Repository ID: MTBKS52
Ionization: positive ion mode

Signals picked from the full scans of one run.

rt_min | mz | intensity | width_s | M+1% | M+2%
17.27 | 472.472 | 2.1e1 | 3 | - | -
17.27 | 480.449 | 1.9e1 | 4 | - | -
17.28 | 531.376 | 4.5e1 | 8 | - | -
17.28 | 619.450 | 3.1e1 | 5 | - | -
17.28 | 514.524 | 2.4e1 | 4 | - | -
17.28 | 893.488 | 2.0e1 | 6 | - | -
17.28 | 103.955 | 1.9e1 | 17 | - | -
17.29 | 617.571 | 5.5e1 | 16 | - | -
17.29 | 487.360 | 4.2e1 | 14 | - | -
17.29 | 657.600 | 4.1e1 | 6 | - | -
17.29 | 586.519 | 3.8e1 | 3 | - | -
17.29 | 731.705 | 3.2e1 | 5 | - | -
17.29 | 498.897 | 3.1e1 | 6 | - | -
17.29 | 634.872 | 2.7e1 | 15 | - | -
17.29 | 715.676 | 2.6e1 | 4 | - | -
17.29 | 527.527 | 2.1e1 | 4 | - | -
17.29 | 673.892 | 2.0e1 | 11 | - | -
17.29 | 607.405 | 1.7e1 | 3 | - | -
17.29 | 548.508 | 5.8e1 | 27 | - | -
17.29 | 600.543 | 5.1e1 | 12 | - | -
17.29 | 661.618 | 5.0e1 | 5 | - | -
17.29 | 615.549 | 3.9e1 | 13 | - | -
17.29 | 510.493 | 3.5e1 | 5 | - | -
17.29 | 746.721 | 3.3e1 | 7 | - | -
17.29 | 422.330 | 3.0e1 | 4 | - | -
17.29 | 733.713 | 2.5e1 | 5 | - | -
17.30 | 775.528 | 7.1e1 | 4 | - | -
17.30 | 574.529 | 5.5e1 | 11 | - | -
17.30 | 684.629 | 4.9e1 | 11 | - | -
17.30 | 553.544 | 4.8e1 | 13 | - | -
17.30 | 589.534 | 4.8e1 | 8 | - | -
17.30 | 677.647 | 4.8e1 | 7 | - | -
17.30 | 670.627 | 4.4e1 | 3 | - | -
17.30 | 599.530 | 4.2e1 | 4 | - | -
17.30 | 571.494 | 3.4e1 | 4 | - | -
17.30 | 102.126 | 3.3e1 | 49 | - | -
17.30 | 545.470 | 2.7e1 | 11 | - | -
17.30 | 102.092 | 2.2e1 | 4 | - | -
17.30 | 391.278 | 1.8e1 | 5 | - | -
17.30 | 581.456 | 1.8e1 | 4 | - | -
17.31 | 688.652 | 7.2e1 | 18 | - | -
17.31 | 621.604 | 6.9e1 | 24 | - | -
17.31 | 690.671 | 6.5e1 | 15 | - | -
17.31 | 593.573 | 6.4e1 | 6 | - | -
17.31 | 710.654 | 4.7e1 | 5 | - | -
17.31 | 705.686 | 4.4e1 | 6 | - | -
17.31 | 626.649 | 3.4e1 | 5 | - | -
17.31 | 506.463 | 2.8e1 | 14 | - | -
17.31 | 575.396 | 2.6e1 | 5 | - | -
17.31 | 735.738 | 2.4e1 | 8 | - | -
17.31 | 507.460 | 2.3e1 | 3 | - | -
17.31 | 504.447 | 1.8e1 | 4 | - | -
17.32 | 609.603 | 7.0e1 | 11 | - | -
17.32 | 623.439 | 6.5e1 | 8 | - | -
17.32 | 605.571 | 6.1e1 | 7 | - | -
17.32 | 645.589 | 6.0e1 | 3 | - | -
17.32 | 712.652 | 4.2e1 | 14 | - | -
17.32 | 612.624 | 2.8e1 | 8 | - | -
17.32 | 498.490 | 2.5e1 | 5 | - | -
17.32 | 528.531 | 1.9e1 | 5 | - | -
17.33 | 672.622 | 6.7e1 | 4 | - | -
17.33 | 740.681 | 3.4e1 | 5 | - | -
17.33 | 541.540 | 2.8e1 | 5 | - | -
17.33 | 558.489 | 2.4e1 | 5 | - | -
17.33 | 802.783 | 2.3e1 | 7 | - | -
17.33 | 186.151 | 2.1e1 | 4 | - | -
17.34 | 430.911 | 6.2e1 | 20 | - | -
17.34 | 706.721 | 4.1e1 | 5 | - | -
17.34 | 523.491 | 3.0e1 | 13 | - | -
17.34 | 605.891 | 2.0e1 | 7 | - | -
17.34 | 583.486 | 2.0e1 | 4 | - | -
17.34 | 602.554 | 7.1e1 | 38 | - | -
17.34 | 607.591 | 6.2e1 | 12 | - | -
17.34 | 524.513 | 5.9e1 | 17 | - | -
17.34 | 273.165 | 5.2e1 | 20 | - | -
17.34 | 716.685 | 5.1e1 | 24 | - | -
17.34 | 730.685 | 4.4e1 | 4 | - | -
17.34 | 573.509 | 3.0e1 | 11 | - | -
17.34 | 703.664 | 2.6e1 | 4 | - | -
17.34 | 557.469 | 2.5e1 | 7 | - | -
17.34 | 197.973 | 2.2e1 | 10 | - | -
17.34 | 541.434 | 2.2e1 | 5 | - | -
17.34 | 217.099 | 2.1e1 | 9 | - | -
17.34 | 478.438 | 1.8e1 | 5 | - | -
17.35 | 568.570 | 7.9e1 | 29 | - | -
17.35 | 652.665 | 7.5e1 | 3 | - | -
17.35 | 644.600 | 7.2e1 | 21 | - | -
17.35 | 678.678 | 6.7e1 | 4 | - | -
17.35 | 581.569 | 5.8e1 | 7 | - | -
17.35 | 601.533 | 3.8e1 | 4 | - | -
17.35 | 742.711 | 3.2e1 | 6 | - | -
17.35 | 523.491 | 3.0e1 | 13 | - | -
17.35 | 639.661 | 3.0e1 | 3 | - | -
17.35 | 687.648 | 3.0e1 | 10 | - | -
17.35 | 715.657 | 2.8e1 | 4 | - | -
17.36 | 607.580 | 6.9e1 | 8 | - | -
17.36 | 680.670 | 6.2e1 | 5 | - | -
17.36 | 671.612 | 4.9e1 | 21 | - | -
17.36 | 675.645 | 4.1e1 | 5 | - | -
17.36 | 587.512 | 4.1e1 | 5 | - | -
17.36 | 549.504 | 4.0e1 | 6 | - | -
17.36 | 684.640 | 3.5e1 | 6 | - | -
17.36 | 697.640 | 2.9e1 | 4 | - | -
17.36 | 521.492 | 2.5e1 | 4 | - | -
17.36 | 537.918 | 2.5e1 | 3 | - | -
17.37 | 676.664 | 7.5e1 | 17 | 59 | -
17.37 | 663.639 | 5.9e1 | 4 | - | -
17.37 | 591.555 | 5.7e1 | 24 | - | -
17.37 | 595.594 | 5.3e1 | 2 | - | -
17.37 | 655.583 | 4.4e1 | 12 | - | -
17.37 | 669.609 | 4.0e1 | 6 | - | -
17.37 | 585.495 | 3.1e1 | 3 | - | -
17.37 | 776.739 | 2.0e1 | 3 | - | -
17.38 | 129.987 | 5.4e1 | 47 | - | -
17.38 | 574.520 | 5.0e1 | 7 | - | -
17.38 | 643.579 | 4.8e1 | 26 | - | -
17.38 | 629.555 | 4.2e1 | 4 | - | -
17.38 | 627.562 | 3.9e1 | 6 | - | -
17.38 | 401.931 | 3.5e1 | 10 | - | -
17.38 | 512.508 | 3.3e1 | 3 | - | -
17.38 | 182.186 | 3.1e1 | 7 | - | -
17.38 | 736.701 | 2.9e1 | 4 | - | -
17.38 | 570.475 | 2.7e1 | 5 | - | -
17.38 | 752.720 | 2.1e1 | 4 | - | -
17.38 | 103.958 | 2.0e1 | 6 | - | -
17.38 | 197.977 | 1.7e1 | 4 | - | -
17.39 | 659.604 | 4.4e1 | 10 | - | -
17.39 | 421.330 | 4.3e1 | 4 | - | -
17.39 | 229.137 | 4.0e1 | 15 | - | -
17.39 | 352.352 | 3.6e1 | 3 | - | -
17.39 | 754.681 | 2.3e1 | 7 | - | -
17.39 | 782.739 | 2.0e1 | 5 | - | -
17.39 | 701.521 | 1.9e1 | 4 | - | -
17.40 | 631.583 | 6.2e1 | 23 | - | -
17.40 | 605.563 | 5.8e1 | 10 | - | -
17.40 | 567.553 | 5.2e1 | 10 | - | -
17.40 | 565.538 | 5.0e1 | 5 | - | -
17.40 | 362.920 | 4.7e1 | 5 | - | -
17.40 | 586.523 | 3.5e1 | 8 | - | -
17.40 | 532.470 | 3.0e1 | 4 | - | -
17.40 | 518.454 | 2.5e1 | 5 | - | -
17.40 | 545.476 | 2.3e1 | 7 | - | -
17.40 | 576.546 | 7.6e1 | 11 | 57 | -
17.40 | 538.526 | 7.3e1 | 37 | 53 | -
17.40 | 562.525 | 6.9e1 | 26 | - | -
17.40 | 623.609 | 5.7e1 | 5 | - | -
17.40 | 673.626 | 4.8e1 | 10 | - | -
17.40 | 689.669 | 3.5e1 | 7 | - | -
17.40 | 525.510 | 3.1e1 | 16 | - | -
17.40 | 717.698 | 2.3e1 | 10 | - | -
17.41 | 603.551 | 6.0e1 | 15 | - | -
17.41 | 575.507 | 5.0e1 | 10 | - | -
17.41 | 698.643 | 4.9e1 | 13 | - | -
17.41 | 700.664 | 4.1e1 | 4 | - | -
17.41 | 496.469 | 3.8e1 | 7 | - | -
17.41 | 573.497 | 3.7e1 | 12 | - | -
17.41 | 455.308 | 3.6e1 | 12 | - | -
17.41 | 722.656 | 3.2e1 | 6 | - | -
17.41 | 547.490 | 2.8e1 | 16 | - | -
17.41 | 482.468 | 2.3e1 | 6 | - | -
17.42 | 570.577 | 4.5e1 | 8 | - | -
17.42 | 696.636 | 4.4e1 | 3 | - | -
17.42 | 644.500 | 4.1e1 | 5 | - | -
17.42 | 687.654 | 2.8e1 | 3 | - | -
17.42 | 102.087 | 2.1e1 | 8 | - | -
17.43 | 616.568 | 7.6e1 | 41 | - | -
17.43 | 589.528 | 4.9e1 | 8 | - | -
17.43 | 533.473 | 2.7e1 | 8 | - | -
17.43 | 740.694 | 2.3e1 | 7 | - | -
17.43 | 544.471 | 2.0e1 | 5 | - | -
17.43 | 509.473 | 2.0e1 | 7 | - | -
17.44 | 933.493 | 5.3e1 | 4 | - | -
17.44 | 1001.473 | 5.1e1 | 4 | 72 | -
17.44 | 805.472 | 5.0e1 | 3 | - | -
17.44 | 1222.723 | 3.4e1 | 5 | - | -
17.44 | 687.523 | 2.7e1 | 5 | - | -
17.44 | 815.482 | 2.5e1 | 3 | - | -
17.44 | 530.453 | 2.1e1 | 5 | - | -
17.44 | 468.447 | 1.8e1 | 10 | - | -
17.45 | 1221.746 | 5.8e1 | 2 | 47 | -
17.45 | 905.493 | 4.5e1 | 3 | - | -
17.45 | 747.413 | 4.4e1 | 2 | - | -
17.45 | 615.536 | 4.3e1 | 6 | - | -
17.45 | 859.609 | 2.8e1 | 4 | - | -
17.45 | 339.342 | 2.0e1 | 7 | - | -
17.45 | 727.478 | 1.7e1 | 3 | - | -
17.45 | 833.455 | 7.3e1 | 3 | - | -
17.45 | 644.590 | 6.2e1 | 5 | - | -
17.45 | 601.523 | 6.2e1 | 4 | - | -
17.45 | 413.263 | 3.8e1 | 3 | - | -
17.45 | 726.679 | 3.2e1 | 6 | - | -
17.45 | 683.610 | 3.0e1 | 2 | - | -
17.45 | 559.494 | 2.7e1 | 6 | - | -
17.46 | 623.623 | 6.1e1 | 17 | - | -
17.46 | 686.637 | 5.3e1 | 5 | - | -
17.46 | 724.677 | 4.1e1 | 6 | - | -
17.46 | 520.478 | 3.9e1 | 21 | - | -
17.46 | 679.690 | 3.8e1 | 13 | - | -
17.46 | 587.510 | 3.1e1 | 3 | - | -
17.46 | 527.526 | 2.4e1 | 12 | - | -
